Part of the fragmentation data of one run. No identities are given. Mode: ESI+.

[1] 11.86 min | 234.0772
• 102.005(2)
• 112.074(25)
• 144.994(92)
• 159.011(2)
• 163.005(2)
• 234.078(100)

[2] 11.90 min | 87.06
• 53.003(5)
• 68.051(6)
• 69.035(100)
• 70.038(10)
• 70.066(4)

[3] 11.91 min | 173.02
• 89.072(5)
• 98.985(100)
• 114.056(2)

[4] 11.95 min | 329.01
• 54.023(2)
• 69.096(2)
• 94.056(2)
• 98.985(100)
• 145.051(3)
• 174.993(28)
• 176.990(14)
• 251.000(5)
• 252.999(12)

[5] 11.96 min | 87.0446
• 53.003(5)
• 68.051(4)
• 69.035(84)
• 70.038(9)
• 70.066(2)
• 87.045(100)

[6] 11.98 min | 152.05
• 53.028(1)
• 53.975(1)
• 58.066(15)
• 59.074(18)
• 119.890(1)
• 134.060(2)
• 152.048(100)

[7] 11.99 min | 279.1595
• 57.071(4)
• 149.024(100)
• 150.027(2)
• 167.035(12)

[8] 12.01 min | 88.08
• 53.003(2)
• 69.035(3)
• 70.038(18)
• 70.066(27)
• 71.038(2)
• 72.046(4)
• 72.082(6)
• 86.030(1)
• 88.077(100)

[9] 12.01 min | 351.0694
• 60.995(5)
• 76.088(5)
• 85.109(5)
• 104.071(25)
• 177.866(5)
• 248.140(9)
• 266.152(11)
• 351.069(100)

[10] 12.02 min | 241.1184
• 137.072(12)
• 223.109(25)
• 227.869(3)
• 241.120(100)

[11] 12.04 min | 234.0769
• 88.023(2)
• 112.074(21)
• 144.994(88)
• 234.078(100)

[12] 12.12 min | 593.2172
• 226.070(3)
• 244.080(3)
• 429.151(10)
• 447.160(28)
• 450.385(2)
• 593.218(100)

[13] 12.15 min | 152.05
• 58.066(14)
• 59.074(18)
• 62.066(1)
• 134.061(5)
• 147.920(2)
• 152.048(100)

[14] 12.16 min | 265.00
• 104.993(3)
• 223.978(47)
• 224.022(3)
• 241.988(100)
• 246.079(5)
• 256.003(32)

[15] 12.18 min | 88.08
• 70.038(2)
• 70.066(27)
• 72.045(4)
• 72.082(4)
• 88.077(100)

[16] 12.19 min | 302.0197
• 55.935(3)
• 58.066(3)
• 70.066(14)
• 71.930(9)
• 72.938(17)
• 90.949(17)
• 97.077(3)
• 99.949(10)
• 108.959(3)
• 112.100(100)
• 114.936(19)
• 115.980(3)
• 116.952(8)
• 117.960(4)
• 130.967(9)
• 132.946(18)
• 148.978(3)
• 150.993(3)
• 157.007(10)
• 174.010(15)
• 186.045(9)
• 188.001(3)
• 202.004(3)
• 212.025(4)
• 229.999(17)
• 243.007(21)
• 261.018(14)
• 302.021(97)

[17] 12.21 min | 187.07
• 83.086(7)
• 88.022(48)
• 104.993(2)
• 105.049(1)
• 128.071(1)
• 130.939(2)
• 142.069(3)
• 187.072(100)

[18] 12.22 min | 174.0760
• 86.061(4)
• 98.985(10)
• 114.056(100)
• 115.059(4)
• 128.071(33)
• 158.082(4)
• 174.077(48)

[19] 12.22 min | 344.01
• 70.066(4)
• 70.943(8)
• 88.953(5)
• 104.071(4)
• 112.100(30)
• 112.940(13)
• 114.956(3)
• 130.951(5)
• 151.175(2)
• 155.010(2)
• 172.014(7)
• 228.004(9)
• 241.012(7)
• 256.035(3)
• 299.344(2)
• 300.025(100)
• 301.028(4)
• 302.021(19)
• 303.022(4)
• 326.083(3)

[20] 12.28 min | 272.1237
• 88.008(1)
• 97.077(1)
• 99.883(1)
• 130.051(12)
• 143.082(34)
• 197.949(1)
• 212.096(1)
• 212.905(1)
• 213.808(1)
• 225.779(1)
• 231.734(1)
• 254.115(3)
• 255.098(28)
• 256.102(1)
• 272.125(100)

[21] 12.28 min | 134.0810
• 55.019(8)
• 55.055(5)
• 56.051(11)
• 70.066(18)
• 71.050(29)
• 98.061(100)
• 99.045(27)
• 99.064(5)
• 116.071(41)
• 117.055(6)
• 134.082(37)

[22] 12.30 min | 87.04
• 53.003(6)
• 68.051(6)
• 69.035(100)
• 70.038(11)
• 70.066(53)

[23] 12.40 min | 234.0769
• 88.022(2)
• 102.020(2)
• 102.056(8)
• 112.074(21)
• 118.062(9)
• 144.993(99)
• 153.049(2)
• 212.896(2)
• 234.078(100)

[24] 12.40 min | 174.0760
• 86.061(5)
• 98.985(13)
• 114.056(100)
• 115.059(2)
• 128.071(29)
• 158.081(5)
• 174.076(37)

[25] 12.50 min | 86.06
• 53.003(6)
• 68.051(7)
• 69.035(100)
• 86.061(68)

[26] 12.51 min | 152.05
• 58.066(10)
• 59.074(18)
• 107.087(1)
• 134.061(5)
• 152.048(100)

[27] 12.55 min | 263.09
• 102.056(4)
• 104.993(20)
• 130.050(100)
• 217.083(4)
• 235.093(5)
• 263.089(11)

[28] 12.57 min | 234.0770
• 112.074(21)
• 144.993(96)
• 145.997(2)
• 179.107(2)
• 234.078(100)

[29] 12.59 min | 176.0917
• 70.066(2)
• 87.045(46)
• 88.040(3)
• 90.056(18)
• 98.061(53)
• 98.985(9)
• 116.071(68)
• 132.066(2)
• 134.082(2)
• 140.071(26)
• 149.024(14)
• 158.081(2)
• 176.092(100)

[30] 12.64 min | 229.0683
• 83.086(3)
• 91.896(2)
• 118.111(2)
• 229.069(100)

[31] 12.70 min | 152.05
• 58.066(12)
• 59.074(16)
• 89.061(1)
• 134.061(3)
• 152.048(100)

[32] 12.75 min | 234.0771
• 112.074(22)
• 118.062(6)
• 144.994(81)
• 234.078(100)

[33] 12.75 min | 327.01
• 79.977(2)
• 98.985(100)
• 129.145(2)
• 155.177(2)
• 167.953(2)
• 174.993(51)
• 206.002(2)
• 244.239(2)
• 251.001(24)
• 264.122(3)

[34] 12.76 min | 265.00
• 120.162(2)
• 130.050(3)
• 223.978(42)
• 241.988(100)
• 248.112(5)
• 256.004(29)

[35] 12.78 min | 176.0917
• 70.066(2)
• 72.045(1)
• 87.045(46)
• 90.056(16)
• 98.061(45)
• 98.985(3)
• 99.064(1)
• 116.071(66)
• 117.075(2)
• 140.071(27)
• 141.074(2)
• 149.024(3)
• 176.092(100)

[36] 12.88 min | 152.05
• 56.087(1)
• 58.066(16)
• 59.074(18)
• 89.061(1)
• 134.061(8)
• 152.048(100)

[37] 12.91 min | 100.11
• 55.055(24)
• 56.966(12)
• 59.062(100)
• 60.045(4)
• 69.034(2)
• 71.953(8)
• 83.050(2)
• 83.087(59)
• 100.113(25)

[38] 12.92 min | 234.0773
• 52.016(3)
• 57.071(4)
• 88.022(6)
• 112.074(28)
• 118.008(4)
• 144.993(100)
• 212.879(5)
• 234.077(96)

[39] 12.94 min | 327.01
• 98.985(100)
• 130.050(2)
• 162.821(3)
• 174.993(51)
• 212.065(4)
• 251.002(19)

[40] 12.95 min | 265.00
• 130.050(3)
• 155.088(3)
• 205.239(4)
• 223.977(49)
• 241.989(100)
• 248.114(7)
• 256.004(33)

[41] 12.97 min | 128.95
• 55.055(34)
• 62.983(100)
• 81.952(19)
• 86.098(29)
• 99.980(24)
• 101.061(22)

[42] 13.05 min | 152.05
• 58.036(1)
• 58.066(13)
• 59.074(17)
• 87.109(1)
• 106.893(1)
• 123.045(2)
• 125.060(1)
• 129.930(2)
• 134.061(6)
• 152.048(100)

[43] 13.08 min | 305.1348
• 186.077(100)
• 211.108(13)
• 219.175(15)
• 241.118(2)
• 259.130(2)
• 269.115(25)
• 305.135(85)

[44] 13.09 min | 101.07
• 55.055(15)
• 59.062(100)
• 60.046(4)
• 74.061(3)
• 74.098(8)
• 83.086(20)
• 101.072(5)

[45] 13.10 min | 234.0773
• 88.022(3)
• 112.074(14)
• 113.863(3)
• 144.993(69)
• 234.078(100)

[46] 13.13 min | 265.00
• 130.051(4)
• 158.824(3)
• 165.850(3)
• 223.978(44)
• 230.897(4)
• 241.989(100)
• 256.004(35)

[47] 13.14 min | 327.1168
• 98.985(68)
• 174.993(36)
• 208.059(13)
• 219.156(2)
• 225.084(8)
• 251.001(12)
• 294.131(2)
• 309.107(37)
• 310.111(2)
• 327.115(100)

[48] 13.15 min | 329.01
• 98.985(100)
• 100.090(3)
• 174.993(42)
• 176.990(20)
• 252.999(15)
• 318.882(3)
• 321.817(3)

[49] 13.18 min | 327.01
• 98.985(100)
• 125.086(3)
• 174.993(70)
• 208.058(15)
• 225.085(5)
• 251.000(23)
• 309.107(52)
• 317.391(3)

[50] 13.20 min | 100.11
• 55.055(25)
• 56.966(11)
• 59.062(100)
• 60.046(2)
• 71.953(9)
• 83.087(52)
• 84.090(2)
• 100.113(16)

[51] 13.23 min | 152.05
• 58.066(12)
• 59.074(19)
• 93.071(1)
• 120.024(1)
• 120.154(2)
• 134.060(7)
• 152.048(100)

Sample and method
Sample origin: Geodermatophilaceae_bacterium
Mass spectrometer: Q Exactive
Preparation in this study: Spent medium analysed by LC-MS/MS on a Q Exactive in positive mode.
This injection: treatment: bacterial isolate incubation in plant exudates; strain: URHB0062; material: spent medium; method: Q Exactive, positive mode, LC-MS/MS
Title: Avena isolates exudates uptake
